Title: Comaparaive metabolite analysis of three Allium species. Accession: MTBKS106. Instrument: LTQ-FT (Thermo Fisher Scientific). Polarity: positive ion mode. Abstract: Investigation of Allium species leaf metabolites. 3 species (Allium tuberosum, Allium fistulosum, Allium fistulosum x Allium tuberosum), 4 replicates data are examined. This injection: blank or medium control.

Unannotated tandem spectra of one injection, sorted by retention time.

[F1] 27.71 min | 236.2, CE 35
86.1(81%)
87.2(43%)
151.2(8%)
166.1(100%)

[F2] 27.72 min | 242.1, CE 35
71.4(8%)
108.9(8%)
136.4(9%)
138.2(8%)
139.8(7%)
157.5(28%)
166.2(16%)
168.0(10%)
171.1(12%)
172.3(7%)
185.3(13%)
186.5(12%)
197.8(13%)
199.1(15%)
200.8(100%)
203.3(8%)
204.0(30%)
206.0(21%)
211.2(9%)
213.9(14%)
218.7(14%)
220.7(15%)
221.6(21%)
223.2(8%)
224.1(46%)
231.0(11%)
233.4(17%)
234.3(19%)

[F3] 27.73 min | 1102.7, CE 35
339.2(5%)
485.3(22%)
486.3(19%)
487.2(4%)
504.2(6%)
607.5(8%)
608.3(11%)
633.4(5%)
647.2(19%)
648.3(28%)
665.3(85%)
666.3(100%)
746.2(6%)
875.5(4%)
891.7(6%)
892.6(5%)
893.3(8%)
989.6(8%)
1043.8(7%)
1044.5(30%)
1084.4(47%)

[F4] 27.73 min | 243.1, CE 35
79.1(8%)
102.1(20%)
116.4(9%)
129.1(18%)
159.1(14%)
172.5(8%)
180.2(9%)
183.3(10%)
187.2(21%)
200.0(23%)
201.2(24%)
202.1(39%)
205.1(16%)
206.0(21%)
208.5(14%)
212.2(28%)
214.8(10%)
216.3(9%)
219.0(24%)
220.0(11%)
224.7(100%)
225.3(40%)
226.1(28%)
231.1(44%)
233.9(52%)
235.1(63%)
236.1(15%)
243.1(29%)

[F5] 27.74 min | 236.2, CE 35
86.1(85%)
87.2(43%)
151.1(8%)
166.1(100%)
221.2(5%)

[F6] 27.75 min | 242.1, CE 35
102.2(43%)
135.2(16%)
158.2(16%)
160.2(25%)
161.4(12%)
166.2(35%)
167.0(23%)
168.1(12%)
172.1(11%)
174.1(15%)
184.1(12%)
185.1(15%)
198.9(32%)
200.3(14%)
201.0(86%)
204.1(100%)
206.1(59%)
213.5(31%)
214.3(16%)
218.9(21%)
219.5(12%)
220.1(11%)
221.8(25%)
224.1(55%)
227.3(14%)
228.3(28%)
232.6(45%)
235.5(17%)

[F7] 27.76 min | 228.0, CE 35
186.9(100%)
210.1(13%)
211.1(12%)
212.0(25%)

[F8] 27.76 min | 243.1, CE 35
88.2(16%)
93.2(7%)
102.2(15%)
117.1(5%)
135.3(8%)
169.1(7%)
171.0(10%)
173.0(15%)
185.0(30%)
186.3(6%)
187.0(7%)
197.1(16%)
200.1(19%)
201.3(24%)
202.0(65%)
207.2(18%)
209.0(4%)
214.3(7%)
216.1(5%)
222.0(38%)
223.2(11%)
225.2(100%)
228.1(5%)
229.3(7%)
231.0(29%)
233.6(10%)
234.5(9%)
235.4(45%)

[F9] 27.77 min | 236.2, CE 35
86.1(95%)
87.2(53%)
151.1(12%)
166.1(100%)

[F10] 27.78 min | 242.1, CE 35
81.2(13%)
88.1(18%)
91.1(8%)
113.2(6%)
116.2(9%)
123.3(9%)
131.8(12%)
136.1(15%)
144.2(15%)
167.1(14%)
168.1(22%)
169.3(6%)
176.2(19%)
177.3(13%)
178.2(11%)
197.1(10%)
198.1(19%)
201.0(100%)
204.0(45%)
206.1(19%)
214.1(17%)
219.2(9%)
222.0(14%)
223.5(38%)
224.2(96%)
228.1(9%)
233.1(40%)
234.9(16%)

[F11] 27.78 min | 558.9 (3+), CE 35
456.5(13%)
462.3(70%)
463.1(12%)
466.0(6%)
471.7(100%)
503.4(18%)
509.3(6%)
543.9(4%)
546.4(10%)
547.1(16%)
707.0(6%)

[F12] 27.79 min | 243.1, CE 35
88.1(28%)
107.2(9%)
135.4(9%)
157.2(7%)
161.1(15%)
162.9(10%)
169.1(8%)
171.0(7%)
172.5(6%)
173.2(9%)
184.1(8%)
187.0(23%)
193.0(13%)
197.1(17%)
199.0(13%)
201.1(11%)
201.9(12%)
208.2(6%)
212.5(10%)
215.2(11%)
216.3(9%)
218.0(6%)
222.8(14%)
225.1(100%)
229.3(8%)
231.1(21%)
234.7(21%)
235.7(10%)

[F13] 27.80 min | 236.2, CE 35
86.1(86%)
87.2(51%)
151.1(9%)
166.2(100%)
221.0(4%)

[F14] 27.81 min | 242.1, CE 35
88.6(14%)
101.9(16%)
116.1(16%)
123.2(14%)
155.2(42%)
157.2(30%)
160.2(18%)
168.2(38%)
185.2(11%)
192.4(30%)
193.0(52%)
196.1(19%)
197.0(12%)
198.2(38%)
200.4(11%)
201.1(70%)
204.0(78%)
205.9(24%)
213.8(31%)
214.5(34%)
221.4(29%)
223.2(30%)
224.1(100%)
225.1(12%)
227.3(33%)
228.6(17%)
229.3(36%)
234.1(19%)

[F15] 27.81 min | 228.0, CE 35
186.9(100%)
207.1(4%)
210.2(6%)
211.1(13%)
212.0(21%)
218.5(5%)

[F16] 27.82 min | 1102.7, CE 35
339.1(8%)
391.3(4%)
485.4(24%)
486.3(23%)
505.1(4%)
514.3(9%)
536.7(4%)
607.2(6%)
608.3(9%)
647.4(29%)
648.3(35%)
665.3(89%)
666.2(100%)
835.1(8%)
860.6(4%)
876.3(6%)
892.5(16%)
893.4(8%)
971.5(6%)
1043.7(8%)
1044.5(37%)
1074.5(4%)
1084.5(49%)

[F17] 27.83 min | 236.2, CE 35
86.1(83%)
87.1(50%)
151.1(9%)
166.1(100%)

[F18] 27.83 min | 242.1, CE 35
81.1(25%)
107.2(24%)
116.1(36%)
123.4(28%)
152.2(24%)
154.8(35%)
159.2(27%)
163.2(23%)
164.1(32%)
169.0(46%)
181.3(35%)
185.3(58%)
195.9(52%)
198.9(34%)
200.0(24%)
201.2(39%)
203.9(71%)
206.0(39%)
209.5(32%)
214.2(46%)
218.4(34%)
220.7(28%)
222.1(29%)
223.2(33%)
224.1(100%)
226.1(54%)
232.6(66%)
234.4(54%)

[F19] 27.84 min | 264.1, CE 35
207.1(5%)
218.0(14%)
235.7(10%)
246.2(20%)
246.9(10%)
248.0(4%)
249.0(100%)
251.1(7%)
260.0(5%)

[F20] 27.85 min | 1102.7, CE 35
339.3(8%)
485.3(15%)
486.2(15%)
487.3(4%)
504.2(4%)
607.2(8%)
608.3(12%)
632.4(4%)
647.2(18%)
648.3(29%)
665.2(81%)
666.3(100%)
892.2(11%)
893.3(11%)
971.5(6%)
1043.7(8%)
1044.5(27%)
1074.4(7%)
1084.0(16%)
1084.6(37%)

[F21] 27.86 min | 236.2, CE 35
86.1(90%)
87.2(56%)
151.1(9%)
166.1(100%)

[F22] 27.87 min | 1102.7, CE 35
339.3(5%)
485.3(19%)
486.2(16%)
487.2(4%)
536.1(5%)
537.2(4%)
599.3(4%)
607.3(4%)
608.4(9%)
632.3(4%)
647.4(17%)
648.4(21%)
665.3(66%)
666.3(100%)
745.6(4%)
746.7(4%)
891.7(6%)
892.4(9%)
893.4(5%)
971.5(4%)
1043.7(5%)
1044.4(21%)
1083.8(6%)
1084.6(31%)

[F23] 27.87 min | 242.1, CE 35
85.8(12%)
94.6(12%)
102.3(13%)
111.2(15%)
125.1(14%)
139.9(12%)
147.9(11%)
149.5(16%)
154.2(12%)
156.9(30%)
171.3(14%)
177.9(51%)
183.3(29%)
185.1(47%)
196.5(18%)
198.1(19%)
199.0(38%)
200.1(13%)
201.1(100%)
203.9(45%)
206.0(29%)
214.2(55%)
218.5(17%)
221.0(44%)
224.2(93%)
224.9(15%)
227.4(14%)
230.2(34%)

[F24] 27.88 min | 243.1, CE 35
88.2(11%)
113.2(8%)
117.0(4%)
131.2(5%)
137.1(6%)
153.1(5%)
156.8(16%)
169.5(7%)
177.1(8%)
181.3(5%)
182.2(10%)
182.9(11%)
199.2(19%)
199.9(11%)
201.4(32%)
202.2(10%)
207.1(11%)
212.0(10%)
215.3(9%)
216.1(6%)
220.8(5%)
222.4(32%)
225.1(100%)
227.5(22%)
230.7(8%)
234.1(8%)
235.2(31%)
237.5(12%)

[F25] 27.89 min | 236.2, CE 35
86.1(97%)
87.1(50%)
151.1(13%)
166.1(100%)

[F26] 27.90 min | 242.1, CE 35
95.2(6%)
97.1(7%)
120.2(10%)
143.3(15%)
158.5(6%)
163.9(7%)
167.9(11%)
171.1(8%)
172.2(6%)
185.1(15%)
196.2(8%)
197.1(12%)
197.9(12%)
199.0(20%)
201.0(79%)
204.1(40%)
206.1(22%)
210.1(9%)
214.1(8%)
217.6(33%)
218.7(15%)
221.6(28%)
224.1(100%)
230.4(11%)
232.9(28%)
233.7(29%)
234.8(11%)
242.3(7%)

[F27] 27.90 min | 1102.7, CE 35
339.1(8%)
485.3(21%)
486.3(17%)
487.3(11%)
504.3(6%)
607.3(11%)
608.3(6%)
647.2(17%)
648.4(32%)
665.2(84%)
666.3(100%)
745.9(8%)
892.3(16%)
893.3(13%)
971.6(5%)
1043.8(12%)
1044.5(24%)
1074.5(4%)
1084.1(19%)
1084.8(28%)

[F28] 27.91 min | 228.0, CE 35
186.9(100%)
209.1(6%)
210.1(11%)
211.1(14%)
212.1(19%)

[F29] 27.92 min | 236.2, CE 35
86.1(80%)
87.1(45%)
151.2(9%)
166.2(100%)

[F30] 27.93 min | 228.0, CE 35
88.1(7%)
94.9(5%)
102.1(9%)
116.1(9%)
119.2(4%)
121.2(8%)
130.5(8%)
149.2(6%)
156.1(5%)
157.6(7%)
165.2(9%)
166.2(8%)
171.1(7%)
182.1(5%)
183.3(5%)
185.4(5%)
187.0(100%)
191.2(12%)
193.2(5%)
206.9(12%)
209.2(21%)
210.3(29%)
211.1(62%)
212.1(71%)
213.1(13%)
216.6(12%)
220.0(5%)
225.9(5%)

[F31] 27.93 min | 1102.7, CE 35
339.3(7%)
485.3(13%)
486.3(12%)
487.3(6%)
504.2(6%)
536.3(4%)
607.3(11%)
608.4(13%)
647.3(20%)
648.3(26%)
665.3(69%)
666.3(100%)
746.3(4%)
892.4(11%)
893.5(6%)
971.5(8%)
1043.9(8%)
1044.7(15%)
1083.9(10%)
1084.7(32%)

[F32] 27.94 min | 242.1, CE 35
87.9(8%)
121.2(14%)
123.2(13%)
130.1(8%)
137.4(11%)
142.8(11%)
150.2(17%)
153.2(7%)
177.6(20%)
185.1(11%)
186.2(10%)
196.1(8%)
197.4(7%)
198.0(17%)
199.0(20%)
200.0(15%)
201.0(68%)
204.0(33%)
206.1(29%)
210.3(8%)
212.6(41%)
216.4(9%)
218.7(9%)
221.2(17%)
224.1(100%)
230.0(11%)
233.1(9%)
234.6(15%)

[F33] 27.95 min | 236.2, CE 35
86.1(84%)
87.1(50%)
151.1(8%)
166.2(100%)

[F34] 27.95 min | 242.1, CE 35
109.4(28%)
140.3(11%)
141.4(6%)
143.1(5%)
157.7(9%)
159.1(11%)
162.4(11%)
166.2(15%)
172.2(9%)
175.2(5%)
186.0(29%)
194.3(15%)
197.1(5%)
199.1(21%)
201.0(100%)
204.1(47%)
205.3(14%)
210.0(12%)
212.0(16%)
214.1(50%)
219.1(12%)
221.2(26%)
221.9(20%)
224.2(35%)
225.2(7%)
227.7(29%)
233.2(33%)
240.1(6%)

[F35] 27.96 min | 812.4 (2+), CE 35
666.7(10%)
667.5(4%)
680.2(21%)
681.1(52%)
723.6(16%)
728.7(6%)
737.2(100%)
738.0(43%)
789.2(27%)
790.1(5%)
794.2(11%)
795.0(5%)
803.1(8%)
1066.6(5%)
1067.5(5%)
1165.5(9%)
1166.6(16%)
1167.6(7%)
1222.5(4%)
1223.6(6%)

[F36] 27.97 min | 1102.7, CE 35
339.2(8%)
485.4(12%)
486.2(20%)
487.2(9%)
504.3(4%)
505.4(5%)
607.3(5%)
608.3(8%)
647.4(17%)
648.4(21%)
665.3(79%)
666.3(100%)
892.5(13%)
893.5(5%)
989.0(6%)
1044.4(23%)
1084.0(7%)
1084.6(37%)

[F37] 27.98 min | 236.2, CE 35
86.1(96%)
87.2(50%)
151.2(7%)
166.1(100%)
221.1(4%)

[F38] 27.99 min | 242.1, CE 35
78.3(9%)
107.3(10%)
123.1(14%)
140.2(7%)
146.6(5%)
157.2(25%)
166.2(5%)
167.0(6%)
169.0(7%)
178.3(7%)
184.0(11%)
185.2(10%)
197.3(9%)
198.1(6%)
201.0(100%)
203.3(18%)
204.0(22%)
206.1(23%)
210.3(7%)
214.1(9%)
218.5(9%)
221.0(27%)
221.7(10%)
222.9(39%)
224.1(40%)
228.3(12%)
233.2(9%)
234.2(14%)

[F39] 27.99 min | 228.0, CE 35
88.2(9%)
95.1(5%)
109.2(8%)
116.3(8%)
133.3(4%)
172.3(5%)
183.2(5%)
184.0(7%)
185.2(8%)
186.8(100%)
191.3(7%)
193.0(5%)
207.2(21%)
209.3(28%)
210.5(24%)
211.1(66%)
212.0(47%)
213.1(5%)
214.1(6%)

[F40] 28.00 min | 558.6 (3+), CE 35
456.3(8%)
456.9(7%)
462.4(84%)
465.8(13%)
471.1(8%)
471.7(100%)
503.3(19%)
509.3(8%)
537.6(6%)
546.4(12%)
547.1(19%)
583.3(5%)
706.8(4%)

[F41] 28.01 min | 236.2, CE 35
86.1(86%)
87.1(51%)
151.1(9%)
166.1(100%)
221.2(4%)

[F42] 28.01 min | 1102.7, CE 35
485.2(14%)
486.3(21%)
487.3(6%)
504.3(5%)
514.4(5%)
607.4(7%)
608.3(8%)
647.3(20%)
648.4(27%)
665.2(49%)
666.3(100%)
860.2(4%)
874.3(4%)
892.3(6%)
893.3(10%)
971.5(7%)
989.3(7%)
1043.8(9%)
1044.5(23%)
1084.6(36%)

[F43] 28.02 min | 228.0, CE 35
166.1(5%)
175.1(6%)
186.9(100%)
198.1(4%)
207.2(8%)
209.4(10%)
210.3(17%)
211.1(29%)
212.2(36%)
218.6(8%)

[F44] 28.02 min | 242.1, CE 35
74.1(9%)
114.1(8%)
166.0(6%)
167.0(9%)
173.7(7%)
178.4(6%)
182.0(6%)
185.1(20%)
197.8(22%)
198.5(6%)
199.2(7%)
200.9(100%)
204.0(31%)
205.0(6%)
206.3(11%)
207.1(11%)
213.6(10%)
214.2(10%)
219.1(29%)
221.6(15%)
223.2(17%)
224.2(33%)
225.2(16%)
230.3(6%)
233.0(51%)
233.8(31%)
235.0(6%)
239.4(6%)

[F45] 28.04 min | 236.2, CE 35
86.1(100%)
87.1(53%)
151.1(8%)
166.1(96%)

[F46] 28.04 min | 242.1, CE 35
85.2(10%)
87.9(23%)
97.1(11%)
102.2(15%)
121.3(9%)
129.9(7%)
141.9(12%)
144.3(15%)
145.2(7%)
147.9(7%)
157.3(23%)
158.1(5%)
159.4(5%)
178.0(9%)
185.2(26%)
187.3(7%)
199.0(20%)
201.1(34%)
204.0(46%)
214.2(53%)
223.2(20%)
224.2(100%)
225.0(7%)
227.3(7%)
232.7(32%)
233.5(14%)
234.4(8%)
236.5(10%)

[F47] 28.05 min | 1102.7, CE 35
339.3(4%)
485.4(24%)
486.3(22%)
487.2(5%)
504.2(4%)
607.4(6%)
608.3(9%)
647.3(21%)
648.4(26%)
665.3(62%)
666.2(100%)
746.3(8%)
860.3(5%)
892.2(11%)
893.3(7%)
971.2(7%)
1044.2(27%)
1084.7(43%)

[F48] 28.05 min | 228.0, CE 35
82.2(6%)
86.2(5%)
88.1(13%)
89.2(6%)
95.1(5%)
102.2(9%)
116.2(8%)
121.2(6%)
133.2(6%)
158.4(7%)
165.0(13%)
171.3(6%)
184.1(5%)
185.4(6%)
186.9(74%)
191.4(13%)
193.0(6%)
195.1(12%)
196.2(6%)
200.1(8%)
204.7(5%)
207.1(32%)
209.1(55%)
210.1(46%)
211.1(100%)
212.1(66%)
213.1(14%)
218.6(42%)

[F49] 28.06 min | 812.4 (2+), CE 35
666.1(8%)
666.9(9%)
679.9(8%)
680.7(48%)
681.5(17%)
723.3(19%)
724.2(4%)
728.4(7%)
729.1(5%)
737.1(100%)
738.1(51%)
789.1(20%)
794.5(9%)
802.8(9%)
1066.5(6%)
1067.5(8%)
1164.6(4%)
1165.6(11%)
1166.6(17%)
1167.6(6%)
1223.6(8%)

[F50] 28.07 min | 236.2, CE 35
86.1(94%)
87.2(58%)
151.1(8%)
166.1(100%)

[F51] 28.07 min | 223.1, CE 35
207.0(100%)
209.0(7%)
